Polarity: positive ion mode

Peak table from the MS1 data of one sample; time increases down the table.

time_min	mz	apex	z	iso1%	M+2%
16.30	653.687	2.5e1	-	-	-
16.30	684.650	2.3e1	-	-	-
16.30	558.517	2.1e1	-	-	-
16.30	668.613	1.8e1	-	-	-
16.31	536.519	3.4e1	-	-	-
16.31	556.593	2.5e1	-	-	-
16.31	715.651	1.7e1	-	-	-
16.31	671.632	1.6e1	-	-	-
16.32	622.622	4.5e1	-	-	-
16.32	576.555	4.4e1	-	-	-
16.32	567.581	3.2e1	-	-	-
16.32	143.965	3.1e1	-	-	-
16.32	243.891	2.6e1	-	-	-
16.32	549.531	2.1e1	-	-	-
16.32	228.205	1.3e1	-	-	-
16.33	552.555	5.5e1	-	-	-
16.33	632.615	5.2e1	1	64	-
16.33	582.609	4.7e1	-	-	-
16.33	619.599	3.5e1	-	-	-
16.33	494.478	2.0e1	-	-	-
16.33	535.511	1.9e1	-	-	-
16.33	654.614	1.8e1	-	-	-
16.33	157.088	1.1e1	-	-	-
16.34	581.589	4.3e1	-	-	-
16.34	526.525	2.8e1	-	-	-
16.34	182.970	2.8e1	-	-	-
16.34	927.238	2.5e1	-	-	-
16.34	111.521	1.7e1	-	-	-
16.34	492.478	1.4e1	-	-	-
16.34	456.451	1.1e1	-	-	-
16.35	606.603	5.6e1	-	-	-
16.35	676.682	3.5e1	-	-	-
16.35	512.518	2.8e1	-	-	-
16.35	485.263	2.5e1	-	-	-
16.35	927.266	1.7e1	-	-	-
16.35	728.708	1.3e1	-	-	-
16.35	149.033	1.2e1	-	-	-
16.35	171.151	1.1e1	-	-	-
16.35	635.634	3.2e1	-	-	-
16.35	676.662	3.2e1	-	-	-
